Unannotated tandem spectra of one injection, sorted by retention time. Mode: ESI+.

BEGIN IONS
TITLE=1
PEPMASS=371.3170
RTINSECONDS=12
59.0640 100
88.1107 9
129.0560 10
179.0041 2
204.9726 5
247.0651 6
248.9577 17
248.9967 6
266.9929 9
271.9370 3
309.0502 3
309.2636 10
310.9475 7
311.0185 26
311.0583 26
END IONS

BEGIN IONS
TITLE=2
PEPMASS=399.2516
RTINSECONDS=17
57.0730 3
59.0648 3
101.0984 4
174.9355 4
180.9779 3
180.9886 2
199.0736 12
214.9544 2
256.9647 34
276.9699 2
277.0263 3
278.9422 3
295.0013 4
299.1616 18
302.9508 2
338.8698 3
338.9687 100
339.0426 3
380.9530 4
399.2458 62
END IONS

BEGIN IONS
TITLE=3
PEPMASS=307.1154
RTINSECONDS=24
164.9189 20
225.1085 20
246.9686 2
307.1166 100
END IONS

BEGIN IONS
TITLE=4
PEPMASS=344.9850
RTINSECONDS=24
104.9930 29
180.9828 3
262.9820 99
344.9843 100
END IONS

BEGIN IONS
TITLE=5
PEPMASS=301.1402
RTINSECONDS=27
128.9543 6
132.9288 17
164.9215 25
180.9639 22
180.9748 44
180.9848 20
188.9999 14
240.9210 15
301.1418 100
END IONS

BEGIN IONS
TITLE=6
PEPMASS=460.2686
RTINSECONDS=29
74.0987 19
105.0716 1
119.0838 7
135.0792 1
295.1171 1
415.2139 14
460.2713 100
END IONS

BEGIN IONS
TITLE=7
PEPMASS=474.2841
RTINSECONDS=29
88.0778 4
88.1134 36
387.1839 4
474.2839 100
END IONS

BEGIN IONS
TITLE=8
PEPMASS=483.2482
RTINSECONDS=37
69.0468 27
97.0711 1
119.0876 8
135.0742 4
415.2047 26
415.2212 25
422.9486 2
423.1112 2
465.1960 4
483.2499 100
END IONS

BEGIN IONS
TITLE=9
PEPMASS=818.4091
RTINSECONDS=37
119.0848 10
135.0785 6
281.1432 3
295.1147 2
369.1774 3
387.1827 27
397.1981 2
404.2057 22
415.2125 100
432.2394 43
818.4197 22
END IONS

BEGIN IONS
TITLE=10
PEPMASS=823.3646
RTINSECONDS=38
409.1604 29
437.1940 100
823.3701 30
END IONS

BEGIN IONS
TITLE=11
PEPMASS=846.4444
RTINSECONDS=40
119.0844 12
281.1400 5
397.1987 4
413.8820 4
415.2121 100
432.2375 52
460.2724 4
846.4453 25
END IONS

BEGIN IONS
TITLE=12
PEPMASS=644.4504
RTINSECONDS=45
230.2477 100
644.4546 26
END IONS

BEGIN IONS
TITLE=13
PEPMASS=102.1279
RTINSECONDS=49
58.0680 6
60.0476 100
60.0829 15
74.0981 5
102.1298 80
END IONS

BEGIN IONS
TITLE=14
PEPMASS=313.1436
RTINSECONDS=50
65.0426 6
91.0562 100
149.0243 97
205.0860 5
205.0961 10
313.1413 18
END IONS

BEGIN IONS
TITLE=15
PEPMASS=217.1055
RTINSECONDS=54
83.0513 3
98.9753 41
98.9808 7
114.9171 15
115.9642 18
155.0693 17
157.0183 26
158.0056 13
175.9876 72
217.1079 100
END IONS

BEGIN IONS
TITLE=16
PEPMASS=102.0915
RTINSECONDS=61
58.0709 9
60.0477 100
60.0851 13
74.0979 9
102.0929 88
END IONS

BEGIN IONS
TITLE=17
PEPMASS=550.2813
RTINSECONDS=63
119.0484 16
505.2271 67
505.9396 100
END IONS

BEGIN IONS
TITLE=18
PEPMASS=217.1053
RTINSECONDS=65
98.9765 100
111.0472 7
115.9647 34
157.0210 39
158.0105 36
175.9818 33
END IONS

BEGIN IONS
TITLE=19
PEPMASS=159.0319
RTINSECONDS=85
54.9893 20
71.9547 11
98.9766 100
159.0341 6
END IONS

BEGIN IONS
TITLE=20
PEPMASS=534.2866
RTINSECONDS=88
105.0680 7
119.0509 5
121.0672 2
249.1187 11
256.9648 4
369.1644 5
489.1954 4
489.2289 54
534.2872 100
END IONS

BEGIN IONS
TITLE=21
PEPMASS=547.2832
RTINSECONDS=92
59.0645 15
399.0262 6
429.1783 7
547.2813 100
END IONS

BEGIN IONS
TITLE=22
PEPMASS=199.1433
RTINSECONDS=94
54.9955 5
57.9387 18
74.0933 3
85.9419 3
97.9903 9
98.9611 40
98.9729 30
113.9815 3
116.9485 31
138.9673 14
139.0843 4
157.0957 5
157.9747 100
158.0133 24
180.9770 13
181.0322 4
END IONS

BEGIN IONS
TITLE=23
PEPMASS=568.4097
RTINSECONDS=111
104.1076 2
184.0731 14
492.3459 7
510.3557 100
568.4089 11
END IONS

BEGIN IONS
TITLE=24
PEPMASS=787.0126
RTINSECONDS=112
104.1051 3
473.2598 21
473.3035 3
532.3411 100
787.0137 33
END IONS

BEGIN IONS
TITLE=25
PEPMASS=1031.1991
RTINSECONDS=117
104.1080 1
184.0726 1
473.2654 1
492.3478 1
510.3564 8
511.3614 2
524.3704 1
532.3371 5
533.3434 2
776.5177 1
1019.7068 16
1020.7062 15
1021.7045 1
1031.1913 100
END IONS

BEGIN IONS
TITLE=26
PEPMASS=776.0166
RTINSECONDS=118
104.1067 4
184.0737 5
473.2664 19
492.3478 9
510.3562 55
511.3611 3
532.3365 100
533.3411 4
776.0115 20
END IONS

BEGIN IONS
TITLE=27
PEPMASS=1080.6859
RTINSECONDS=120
104.1088 25
473.2614 22
510.3504 18
512.3516 5
532.3294 23
532.3484 47
533.3370 39
613.4661 22
1019.6891 14
1021.1454 7
1021.6506 14
1021.7160 22
1022.6636 11
1022.6925 34
1022.7369 70
1041.6838 33
1049.6431 26
1049.6743 75
1050.1295 11
1050.1647 33
1050.6489 18
1080.6738 100
END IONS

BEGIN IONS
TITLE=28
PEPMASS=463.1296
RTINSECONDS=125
128.9574 5
207.0330 56
223.0558 6
223.0680 38
238.9162 25
281.0471 20
297.0809 100
355.0672 23
END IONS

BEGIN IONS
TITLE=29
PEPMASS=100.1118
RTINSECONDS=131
53.0432 8
55.0571 86
59.0648 14
59.0718 5
83.0869 100
100.1144 81
END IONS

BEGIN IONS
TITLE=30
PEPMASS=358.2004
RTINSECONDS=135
77.0434 2
91.0538 3
98.9749 2
152.0589 7
165.0727 4
182.0725 5
196.9160 4
228.0933 8
229.0402 5
234.8975 2
256.9631 21
341.0947 100
358.2034 17
END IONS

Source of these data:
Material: lipid standards
Method: positive ion mode
Run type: standard
Data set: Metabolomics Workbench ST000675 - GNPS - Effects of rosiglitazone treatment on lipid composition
